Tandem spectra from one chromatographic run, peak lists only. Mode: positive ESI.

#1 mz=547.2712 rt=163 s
84.046 37
86.100 22
90.056 17
101.070 19
102.080 16
112.055 18
129.101 17
173.129 100
174.124 15
195.081 21
201.088 27
201.121 53
212.102 24
213.096 30
214.099 15
217.059 16
218.154 15
225.125 18
230.112 19
240.102 17
241.083 63
241.124 28
242.151 36
258.108 27
259.116 22
285.093 16
299.131 15
312.121 19
329.145 88
329.183 42
330.150 16
331.703 16
347.158 23
368.185 19
408.188 15
414.170 15

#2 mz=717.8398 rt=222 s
112.877 16
145.067 16
166.085 20
185.133 12
187.066 13
188.121 13
212.050 12
218.119 15
223.106 21
223.131 13
245.097 14
258.109 100
259.112 17
284.116 14
310.195 12
329.143 52
330.151 44
350.121 20
350.163 14
351.121 12
358.232 13
372.095 80
427.233 12
442.713 13
463.236 12
471.733 13
519.170 12
527.255 12
538.252 15
542.220 12
553.769 20
554.769 14
563.284 13
599.318 19
625.294 12
717.841 20

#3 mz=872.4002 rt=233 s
132.127 11
159.116 10
185.089 9
215.019 8
229.153 25
231.175 16
244.086 10
254.118 9
284.158 9
312.165 17
372.189 9
415.254 100
416.258 15
426.201 11
438.437 9
446.246 10
482.225 16
502.284 30
503.293 17
555.243 33
556.251 10
581.232 9
670.264 34
671.273 9
760.364 17
763.345 10
769.331 33
770.329 25
775.302 11
798.349 11
798.843 12
808.338 10
826.360 9
855.302 9
856.359 9
857.346 9

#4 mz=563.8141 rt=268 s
86.098 55
107.892 32
110.073 35
118.087 99
120.083 38
127.121 32
129.103 45
155.117 58
173.130 63
181.029 33
197.127 79
201.123 41
233.083 34
247.127 37
254.155 36
276.133 32
286.356 33
293.162 58
302.173 94
302.672 40
312.155 100
313.155 77
335.711 52
337.199 34
339.122 38
342.693 50
351.700 91
378.680 33
379.232 61
384.213 42
397.239 55
407.229 77
408.234 40
425.243 68
449.236 47
554.947 38

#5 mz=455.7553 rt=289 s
80.946 11
120.081 12
135.001 12
162.011 12
169.133 38
170.136 10
173.160 11
184.159 10
186.101 12
198.134 14
212.219 11
220.006 11
229.154 100
230.156 22
231.111 30
231.160 12
234.883 14
235.072 13
244.109 12
252.936 10
256.190 11
259.105 31
282.180 11
287.326 13
297.195 14
302.962 11
309.125 11
315.932 11
316.126 42
317.128 29
328.229 11
329.130 11
338.105 11
345.150 10
373.150 35
423.020 12

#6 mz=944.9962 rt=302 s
116.896 75
195.085 48
233.125 48
242.150 51
247.127 48
260.151 51
274.098 55
274.127 47
287.151 46
292.110 44
314.153 50
366.139 61
444.032 51
463.724 55
479.776 45
508.944 46
593.202 45
593.909 45
599.825 58
607.860 40
609.327 65
613.864 56
690.237 51
700.085 92
712.882 64
714.917 65
741.377 45
762.022 58
815.732 42
821.089 54
831.832 46
853.077 50
854.697 50
857.443 42
905.917 40
944.999 100

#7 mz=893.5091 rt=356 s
86.098 15
132.095 8
136.077 10
142.178 8
171.115 8
183.143 9
201.084 9
228.137 9
229.154 100
230.153 15
230.197 9
233.122 8
243.131 9
313.231 8
342.238 9
357.181 15
358.188 8
449.760 10
454.231 8
470.263 13
578.808 8
585.320 9
598.348 9
636.338 8
640.364 22
641.360 9
650.832 8
652.893 9
678.904 8
692.893 10
698.410 8
699.497 10
776.429 11
848.970 9
868.513 11
869.491 12

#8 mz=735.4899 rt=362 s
120.989 7
129.106 5
131.083 6
134.999 6
136.008 5
145.106 6
158.085 5
171.109 5
175.119 5
184.070 10
199.078 5
212.117 5
226.083 7
229.004 5
229.122 5
230.151 7
251.131 6
259.103 7
300.945 6
361.275 10
373.133 6
381.019 5
390.169 5
408.240 6
437.192 100
438.195 34
439.195 6
520.240 5
523.210 5
529.119 5
556.287 5
582.584 5
620.843 8
637.331 6
713.450 5
732.575 6

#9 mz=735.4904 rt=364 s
120.084 11
126.056 9
129.101 9
136.073 9
140.069 8
162.046 9
184.072 18
193.080 10
210.957 8
250.029 10
284.190 9
298.096 13
319.108 8
323.298 18
387.797 8
395.037 9
406.214 9
407.312 8
410.210 10
417.262 9
437.194 100
437.350 9
438.190 27
439.206 20
474.677 8
484.831 8
502.248 8
503.318 11
517.251 9
541.305 8
562.177 9
576.773 9
610.003 8
617.212 9
621.095 9
647.028 8

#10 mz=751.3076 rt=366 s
87.100 4
129.140 4
174.880 5
199.067 4
201.121 4
204.165 5
209.102 4
227.184 5
235.099 4
249.158 4
267.123 4
274.987 4
328.128 4
337.110 7
383.227 4
415.291 4
416.219 7
418.115 4
422.039 4
434.939 5
436.703 5
437.194 100
438.194 20
439.200 14
456.288 5
471.198 4
514.282 4
518.297 4
568.549 4
576.244 5
593.299 4
608.086 4
654.829 5
662.354 4
712.023 4
748.420 4

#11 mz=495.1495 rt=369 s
53.984 5
86.099 10
135.008 10
151.152 10
253.160 6
257.165 10
264.026 9
264.142 12
268.222 10
275.017 9
303.121 14
327.904 9
359.212 11
381.256 9
387.731 9
437.189 100
438.197 35
439.196 9
439.924 6
460.165 13
492.235 12

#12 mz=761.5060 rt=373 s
120.079 7
129.099 10
167.090 10
184.073 23
184.105 6
185.080 14
197.109 7
215.051 6
227.173 7
244.137 9
273.085 7
289.761 7
304.816 9
309.691 10
311.203 11
316.013 7
324.247 8
329.176 6
334.809 7
345.906 6
371.193 6
380.795 6
388.146 7
416.828 7
437.192 100
438.196 27
443.105 7
483.279 11
484.757 6
488.278 8
502.516 6
503.890 9
512.138 6
516.308 7
568.066 8
585.376 9

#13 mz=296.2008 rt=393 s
87.106 16
129.113 7
130.939 5
132.976 10
135.011 12
159.011 6
159.068 12
168.082 18
172.077 24
183.070 9
184.034 6
184.074 100
185.081 38
186.088 18
205.106 9
208.985 5
230.973 10
245.188 7

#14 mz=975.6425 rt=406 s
97.030 4
104.108 10
184.073 5
199.157 4
200.926 5
228.165 4
241.102 4
265.990 6
302.309 5
313.263 4
349.754 5
353.396 5
374.244 4
380.372 6
412.408 5
428.084 4
449.237 4
459.250 7
468.854 4
478.335 5
479.333 4
494.501 5
496.339 100
496.427 6
497.341 33
498.347 9
518.322 24
519.329 27
568.336 7
569.332 5
631.623 4
631.669 4
637.950 5
646.372 4
743.301 4
819.484 4

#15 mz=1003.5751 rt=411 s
104.116 7
146.920 6
184.075 20
184.116 7
204.091 10
298.175 6
303.693 7
339.281 9
340.303 10
349.182 6
399.177 7
436.200 6
446.049 8
459.238 7
463.227 7
463.317 7
463.899 6
480.308 22
481.309 8
482.307 8
496.333 9
502.284 22
504.344 9
518.256 7
518.324 10
519.266 7
519.313 10
522.352 37
523.362 18
524.271 100
524.359 13
525.277 17
529.258 8
544.337 8
630.270 7
1003.563 7

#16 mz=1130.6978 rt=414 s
184.070 8
216.143 8
311.152 7
323.703 8
339.290 12
340.294 8
366.141 14
367.137 8
419.242 7
427.205 8
438.300 12
445.260 7
461.283 6
462.296 24
463.295 7
477.259 8
480.309 100
481.312 27
482.264 48
482.361 46
483.314 8
483.361 12
484.272 10
485.266 12
504.381 12
505.355 9
544.155 8
544.331 7
555.388 6
673.417 9
674.393 12
695.363 15
696.373 10
722.202 9
746.393 7
956.554 7

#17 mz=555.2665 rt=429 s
113.065 18
132.102 13
146.980 11
155.006 17
167.980 13
192.018 10
197.050 9
198.795 10
198.973 100
199.977 12
216.984 13
232.076 17
242.246 11
242.283 11
267.119 10
287.171 12
298.282 11
312.268 10
321.051 12
364.191 9
365.140 9
380.159 11
413.870 11
455.927 8
463.219 56
463.313 12
464.223 23
465.210 15
466.652 9
469.206 14
473.340 11
481.236 8
506.293 9
537.239 10
540.054 9
555.265 33

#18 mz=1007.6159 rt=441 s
147.011 9
184.071 19
197.081 12
205.086 13
238.814 9
274.091 11
285.170 10
301.138 11
341.309 24
375.186 9
389.251 10
395.887 10
464.321 11
465.321 18
478.327 15
482.323 72
483.195 10
483.326 45
496.234 11
504.301 73
505.308 23
506.292 10
508.301 11
524.368 29
525.378 8
526.285 100
527.291 65
531.055 11
548.307 8
550.311 10
564.342 11
584.276 10
614.425 9
835.649 9
856.011 10
1007.623 16

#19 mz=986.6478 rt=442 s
118.087 12
129.105 13
137.076 13
181.053 12
216.073 14
253.290 12
267.265 11
341.305 50
342.308 24
379.159 12
421.269 27
423.273 14
443.258 12
461.258 17
464.316 23
465.318 12
465.356 14
466.299 15
482.152 14
482.322 100
483.323 50
484.334 14
502.310 11
504.304 58
505.306 29
508.338 12
531.325 12
543.287 11
544.362 14
549.292 21
592.268 12
665.457 12
703.107 12
703.228 12
749.207 13
984.450 12

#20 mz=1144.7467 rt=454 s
104.108 7
124.016 7
135.008 7
140.067 6
142.024 8
155.008 6
164.915 7
198.057 5
325.231 6
339.898 6
363.258 5
365.147 6
368.147 5
375.248 5
423.293 5
457.461 6
463.458 5
466.328 100
466.405 6
467.333 37
468.338 12
483.156 7
488.319 5
489.311 6
490.318 5
510.294 9
534.363 7
546.354 10
572.388 7
581.447 6
642.218 5
645.543 6
659.221 6
663.085 5
740.257 7
966.353 13

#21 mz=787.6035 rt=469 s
64.919 6
86.095 4
104.104 5
109.050 4
126.057 4
129.836 4
138.049 4
183.778 4
184.074 100
185.076 14
248.972 4
264.268 4
266.246 4
271.004 5
305.275 4
339.284 5
340.290 7
354.956 4
385.191 4
424.858 4
446.331 4
512.066 5
514.007 5
556.377 5
569.090 5
603.533 6
605.403 4
605.550 38
606.555 10
607.540 6
643.626 4
697.527 4
725.557 4
727.598 4
729.437 4
787.613 4

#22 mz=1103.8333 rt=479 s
157.082 7
185.172 12
279.961 8
285.973 9
339.243 8
342.793 7
351.001 8
351.936 7
369.992 8
373.983 9
377.260 8
378.281 8
401.267 13
510.295 8
624.276 8
652.801 9
666.477 7
667.470 9
680.553 7
690.812 8
690.849 8
723.474 10
724.238 7
724.522 7
725.557 100
726.561 38
727.564 23
728.555 7
730.312 7
736.671 7
745.573 12
748.453 9
751.468 8
752.547 8
868.521 7
881.104 8

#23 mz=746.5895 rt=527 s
97.063 4
120.967 5
121.107 6
134.090 4
134.960 6
138.975 5
148.103 5
161.134 5
164.006 5
164.928 5
175.116 5
183.218 4
184.074 100
185.074 9
185.892 4
266.266 6
269.170 4
298.821 4
339.202 5
351.244 5
361.272 12
364.258 5
367.369 5
372.953 6
383.005 6
387.275 4
405.962 4
427.249 4
466.536 5
606.556 12
623.496 5
702.186 5
704.463 5
706.469 5
741.691 5
744.495 5

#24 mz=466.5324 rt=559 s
98.106 8
133.089 7
168.078 7
183.041 11
199.162 5
209.119 7
211.984 6
213.012 3
226.047 4
233.122 6
247.243 4
253.873 4
258.787 4
277.120 7
281.149 6
285.284 5
293.103 5
302.820 3
330.223 3
341.296 6
375.183 5
399.276 3
422.202 4
426.145 6
463.116 3
466.534 100

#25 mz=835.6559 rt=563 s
146.983 12
173.835 14
184.073 100
199.095 12
226.963 12
229.052 10
234.186 10
284.076 10
294.937 11
339.286 11
348.936 9
361.268 9
365.189 9
372.918 9
374.413 12
387.981 12
394.398 14
406.887 9
433.158 12
463.218 10
468.844 12
473.306 10
593.386 10
609.444 12
652.689 10
653.445 12
716.522 10
747.487 27
748.497 13
776.882 10
778.608 19
804.551 12
831.528 10
832.572 10
832.612 9
835.664 12

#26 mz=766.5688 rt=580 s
99.115 7
133.098 8
141.158 7
146.985 7
161.136 8
164.010 8
168.001 7
174.029 8
174.048 7
184.074 100
185.078 18
245.194 9
279.004 9
341.303 11
381.816 8
385.273 9
440.145 7
446.709 8
573.499 7
577.514 12
579.544 8
598.512 7
605.613 7
608.233 8
625.529 8
627.534 14
628.531 14
652.619 9
707.494 7
708.492 15
709.505 8
712.469 7
719.512 8
721.459 8
727.468 8
763.159 7

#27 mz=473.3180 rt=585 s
115.091 6
133.061 7
143.926 6
147.111 12
155.068 7
162.994 5
173.036 5
173.066 7
184.894 5
185.886 5
220.174 7
249.066 20
249.107 6
250.075 5
256.318 7
264.899 5
305.094 7
305.131 45
306.129 21
307.132 7
308.144 4
323.303 6
360.668 5
361.194 100
361.310 5
362.197 22
363.206 7
373.065 5
402.234 5
403.235 4
417.250 7
418.262 5
419.269 7
427.221 7
455.283 6
471.324 6

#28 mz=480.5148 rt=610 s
88.077 4
103.088 4
122.104 5
132.992 5
135.004 4
156.139 7
176.067 5
182.887 5
184.893 5
218.179 5
228.229 6
228.261 5
229.236 9
237.210 5
254.288 5
256.259 16
257.261 4
270.312 6
284.298 6
312.331 4
315.148 6
337.104 4
338.105 5
339.159 5
343.179 4
343.290 5
384.341 5
436.171 5
441.306 9
443.341 5
447.141 5
461.945 5
462.124 5
472.070 4
477.476 5
480.519 100

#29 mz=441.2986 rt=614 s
63.073 9
80.015 8
120.983 7
147.014 12
152.969 10
162.049 7
171.003 10
173.082 14
175.015 15
176.070 8
177.008 9
179.112 6
186.894 8
189.066 8
200.197 6
201.022 12
202.188 12
204.063 6
207.056 9
226.955 9
235.146 10
242.847 8
311.191 11
315.155 19
315.262 7
316.169 10
316.707 4
321.109 8
345.142 6
346.318 7
386.180 8
389.178 6
438.492 4
438.526 8
441.298 100

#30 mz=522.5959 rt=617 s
86.098 5
89.059 3
98.120 5
104.007 5
135.004 7
162.049 4
174.019 3
176.063 4
184.072 4
190.021 7
213.995 4
218.920 3
226.122 3
226.954 4
232.243 3
237.109 4
254.285 5
268.303 3
270.312 3
273.305 3
277.286 4
296.332 5
298.350 3
350.375 3
381.338 4
382.185 3
406.351 3
418.368 4
435.121 3
439.666 3
464.186 7
465.189 4
480.508 5
520.576 3
520.644 3
522.595 100

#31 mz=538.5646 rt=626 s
90.977 13
95.059 13
109.104 12
117.147 12
162.994 9
167.041 16
214.990 10
226.960 10
233.071 13
233.162 10
233.885 15
242.940 11
252.270 9
255.193 18
256.267 10
264.272 10
271.056 11
281.299 14
282.280 100
283.282 26
283.314 14
284.332 10
285.050 10
286.151 17
294.965 13
300.308 10
331.185 10
339.159 9
342.127 13
421.367 9
422.125 10
439.470 10
492.545 9
519.529 9
535.403 11
536.581 13

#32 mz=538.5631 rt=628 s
95.082 13
99.900 15
147.011 12
148.009 11
152.964 14
184.893 10
196.072 14
198.995 10
206.895 11
225.170 10
226.030 11
240.061 17
243.287 9
252.194 9
254.247 14
254.289 9
256.251 9
273.138 12
281.301 12
281.967 14
282.280 100
283.282 28
299.305 54
300.312 23
325.953 12
333.091 11
339.188 11
344.234 12
371.152 13
389.240 15
400.999 10
410.453 12
424.408 10
499.376 14
536.586 22
536.600 11

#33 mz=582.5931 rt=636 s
80.950 14
142.942 11
162.013 10
162.051 13
164.922 10
166.800 12
175.135 12
180.172 12
184.890 11
190.020 13
192.023 12
195.007 10
196.119 13
199.176 12
203.022 12
212.108 12
218.053 10
226.951 10
230.873 13
250.055 12
253.265 14
264.232 12
281.295 22
282.278 100
283.286 10
299.304 33
300.308 17
305.097 14
314.781 13
336.331 13
344.764 15
345.773 12
354.076 10
448.029 11
462.872 11
537.531 28

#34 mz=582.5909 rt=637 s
90.975 11
102.064 10
109.099 16
134.024 13
140.069 11
145.144 14
148.006 11
156.181 13
160.030 12
162.041 16
164.926 11
200.858 10
226.953 11
233.074 12
234.016 11
242.277 12
263.954 11
270.807 12
281.294 13
282.276 100
283.283 24
286.841 11
297.321 10
299.304 41
300.094 12
300.304 27
311.306 11
313.879 14
328.318 11
330.306 14
349.122 17
361.158 11
385.179 11
523.314 12
537.541 18
538.659 12

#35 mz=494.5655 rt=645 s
101.056 4
104.009 6
144.140 4
160.098 3
165.092 5
176.070 4
184.072 3
185.892 5
191.058 4
194.087 4
230.988 4
232.068 3
233.068 4
240.266 4
240.893 5
242.249 5
242.288 5
251.053 4
252.235 4
270.313 3
289.189 4
291.153 3
302.129 4
302.804 3
320.941 3
387.168 4
414.202 3
414.919 6
449.490 4
452.490 3
457.512 3
477.524 3
479.494 5
491.213 3
492.289 3
494.566 100

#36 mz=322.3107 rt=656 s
80.945 8
82.947 7
96.089 5
97.052 12
98.054 7
110.060 18
111.064 5
111.079 7
124.109 9
139.093 5
184.986 8
189.137 8
191.039 7
191.146 6
198.029 6
200.138 11
208.161 8
211.892 5
214.117 7
214.144 6
236.199 6
237.083 9
237.109 9
242.250 7
271.760 5
278.095 4
278.149 7
282.131 6
304.963 9
305.874 8
320.166 8
322.310 100

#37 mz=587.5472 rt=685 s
96.925 14
120.989 11
132.986 13
133.082 15
148.011 16
158.963 13
163.045 14
167.005 17
175.030 12
176.060 11
190.021 15
195.975 13
197.162 18
200.957 13
212.100 20
216.924 24
219.915 11
225.874 11
226.945 12
229.953 15
233.021 14
239.977 13
251.128 12
270.970 15
312.939 17
317.209 13
333.207 12
348.952 15
367.812 14
431.208 14
449.233 14
478.476 13
584.525 13
584.559 15
585.535 12
587.547 100

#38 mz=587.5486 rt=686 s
90.981 8
135.000 10
141.095 9
145.116 11
147.016 9
152.004 10
158.964 9
169.126 11
176.068 13
184.896 11
188.089 11
190.021 11
190.902 10
191.058 12
193.061 9
198.860 20
216.926 16
218.917 11
240.979 10
249.154 12
259.982 11
283.829 10
286.966 11
289.142 10
298.969 9
299.117 12
325.387 9
336.941 10
358.196 13
360.227 12
367.328 9
383.130 9
494.546 11
531.326 12
585.550 9
587.548 100

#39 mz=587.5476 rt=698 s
82.947 21
95.855 11
107.963 9
134.017 12
135.002 27
143.076 13
146.879 9
158.966 11
167.008 11
184.885 13
190.027 9
199.003 9
216.923 20
218.916 11
219.924 11
226.947 9
229.950 17
233.039 10
239.993 9
248.888 12
251.003 11
262.962 13
270.984 14
274.995 11
296.257 9
313.134 11
329.058 11
418.251 9
446.072 10
472.344 12
474.316 11
475.312 13
530.389 9
531.392 13
585.570 9
587.552 100

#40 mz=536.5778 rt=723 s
69.941 15
82.944 11
104.007 10
132.993 10
135.005 17
147.016 13
163.000 14
175.114 11
176.073 16
176.979 13
182.896 11
195.850 13
210.122 11
216.921 13
226.951 10
227.086 11
229.119 11
246.067 13
255.018 13
256.263 19
267.266 12
270.313 11
281.291 10
282.283 25
284.299 11
295.891 10
299.308 15
326.104 10
401.266 11
429.307 11
492.548 20
497.268 11
520.572 11
530.653 15
534.300 17
536.576 100

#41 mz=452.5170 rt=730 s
90.985 10
120.000 13
137.006 10
168.045 12
172.979 12
176.065 10
179.021 4
189.013 13
216.943 14
224.278 6
237.967 11
239.964 7
246.934 7
251.046 8
254.047 9
255.056 7
256.298 12
256.923 10
267.080 9
284.113 7
336.969 9
346.116 7
359.181 12
368.379 8
393.216 9
411.810 7
452.515 100

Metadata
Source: Homo sapiens
Mass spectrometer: maXis
Study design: Cross-sectional and some longitudinal sputum samples from adult patients were profiled by untargeted LC-MS/MS to relate sputum metabolome to disease severity and microbiome. Samples were extracted with ethyl acetate/methanol and with ethanol.
Preparation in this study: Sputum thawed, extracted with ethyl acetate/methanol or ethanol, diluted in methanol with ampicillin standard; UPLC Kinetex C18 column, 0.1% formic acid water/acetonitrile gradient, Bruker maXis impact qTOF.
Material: sputum
Method: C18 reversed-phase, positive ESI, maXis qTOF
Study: Cross Sectional CF Sputum Samples
Repository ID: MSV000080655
